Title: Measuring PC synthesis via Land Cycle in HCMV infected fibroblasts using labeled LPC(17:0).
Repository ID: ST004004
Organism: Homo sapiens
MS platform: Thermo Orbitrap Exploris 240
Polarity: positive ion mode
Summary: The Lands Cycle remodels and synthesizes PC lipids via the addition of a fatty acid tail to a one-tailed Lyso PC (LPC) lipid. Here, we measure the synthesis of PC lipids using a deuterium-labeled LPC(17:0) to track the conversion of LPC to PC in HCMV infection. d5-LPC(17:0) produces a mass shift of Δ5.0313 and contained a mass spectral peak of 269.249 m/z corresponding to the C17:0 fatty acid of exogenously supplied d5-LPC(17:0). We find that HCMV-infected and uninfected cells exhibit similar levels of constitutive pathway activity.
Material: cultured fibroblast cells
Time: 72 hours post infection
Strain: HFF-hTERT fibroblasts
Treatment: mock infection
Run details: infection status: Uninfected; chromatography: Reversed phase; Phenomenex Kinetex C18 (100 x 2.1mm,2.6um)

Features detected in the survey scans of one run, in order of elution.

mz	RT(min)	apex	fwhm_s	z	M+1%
856.6780	8.97	1.1e5	16	-	-
563.5397	8.97	9.4e4	4	-	-
581.5503	8.97	7.5e4	3	-	-
861.7095	8.97	7.2e4	12	-	-
876.7640	8.97	7.1e4	16	1	63
748.6804	8.97	6.4e4	4	-	-
660.5926	8.97	5.2e4	26	-	-
640.5873	8.98	3.6e5	6	1	43
646.6107	8.98	1.7e5	4	1	41
664.5872	8.98	1.3e5	4	-	-
669.5428	8.98	9.4e4	10	-	-
668.6552	8.98	9.2e4	4	-	-
645.5426	8.99	3.6e5	6	1	41
724.6810	8.99	2.0e5	6	1	45
536.5402	8.99	1.7e5	4	-	-
674.6440	8.99	1.2e5	4	1	47
656.6337	8.99	1.1e5	4	1	48
339.2893	8.99	6.7e4	6	-	-
743.5403	8.99	6.1e4	4	-	-
825.6999	8.99	4.5e4	8	-	-
740.6759	9.01	4.4e5	7	1	56
605.5502	9.01	2.8e5	7	1	44
691.5269	9.01	1.5e5	6	1	46
752.6757	9.01	1.5e5	7	1	49
839.6981	9.01	1.4e5	12	1	47
745.7105	9.01	4.3e4	9	-	-
509.4564	9.02	4.2e5	5	1	34
632.6338	9.02	2.0e5	5	1	47
668.5819	9.02	1.4e5	7	1	33
672.6260	9.03	4.1e5	4	1	48
751.7644	9.03	1.9e5	3	1	67
792.6705	9.03	1.8e5	17	-	-
862.7109	9.03	1.2e5	7	1	35
810.6811	9.03	5.3e4	6	-	-
653.5708	9.03	5.2e4	7	-	-
426.3425	9.03	4.6e4	31	-	-
737.7491	9.05	2.6e5	4	1	53
763.7452	9.05	1.1e5	3	-	-
840.7274	9.05	7.2e4	4	1	40
857.6813	9.05	6.5e4	20	-	-
768.2266	9.05	4.4e4	3	-	-
765.6421	9.05	4.3e4	18	-	-
647.5584	9.06	8.2e4	6	-	-
379.1307	9.06	4.7e4	12	-	-
607.5659	9.08	8.5e4	6	1	62
642.6030	9.08	6.1e4	8	-	-
591.5322	9.09	2.4e5	4	1	34
551.5398	9.09	2.1e5	4	1	46
763.7644	9.09	1.8e5	5	1	44
569.5503	9.09	1.6e5	3	-	-
670.6706	9.09	8.5e4	3	-	-
688.6410	9.09	6.1e4	3	-	-
789.7603	9.09	5.8e4	3	-	-
313.2737	9.09	5.7e4	4	-	-
882.6934	9.09	5.0e4	21	1	57
684.6267	9.10	4.0e5	7	1	43
666.6030	9.10	6.5e4	8	-	-
678.6028	9.10	4.9e4	3	-	-
628.5873	9.12	1.2e5	5	1	49
1309.3806	9.12	5.7e4	4	1	88
593.5503	9.13	1.7e5	5	1	44
633.5426	9.13	1.3e5	5	1	61
855.7303	9.13	9.5e4	16	1	53
649.5916	9.14	1.5e5	4	1	63
712.6809	9.14	8.3e4	7	1	56
828.6900	9.14	7.8e4	5	1	76
844.6782	9.14	5.2e4	17	-	-
679.5845	9.14	4.8e4	10	-	-
548.5402	9.14	4.4e4	3	-	-
631.6135	9.17	7.0e4	6	-	-
780.7072	9.19	4.9e4	14	-	-
660.6265	9.20	1.9e5	4	1	51
620.6336	9.20	1.4e5	4	-	-
739.7647	9.20	8.4e4	4	-	-
870.6935	9.21	1.2e5	15	1	60
830.6630	9.21	9.7e4	5	-	-
617.5473	9.21	5.1e4	9	-	-
802.6681	9.23	8.2e4	18	-	-
617.4663	9.23	4.3e4	20	-	-
686.6416	9.25	2.0e5	4	1	43
791.7761	9.25	6.0e4	3	-	-
876.7277	9.25	4.4e4	10	-	-
777.7604	9.27	2.8e5	4	1	65
765.7799	9.27	1.1e5	4	-	-
768.6707	9.27	5.9e4	18	-	-
690.6558	9.27	4.3e4	3	-	-
676.6400	9.28	2.5e5	4	1	40
737.7489	9.28	1.7e5	4	1	58
614.6232	9.28	1.4e5	3	1	48
688.6000	9.28	1.1e5	4	1	49
694.6815	9.28	6.3e4	4	-	-
720.4103	9.28	5.5e4	42	-	-
675.6450	9.28	4.8e4	3	-	-
679.4302	9.30	2.8e5	4	1	49
780.5505	9.30	2.3e5	4	1	43
831.7318	9.30	1.6e5	13	1	56
804.7359	9.30	8.7e4	3	1	72
701.4118	9.30	5.1e4	3	-	-
790.6549	9.30	4.9e4	25	-	-
769.6735	9.31	5.4e4	30	-	-
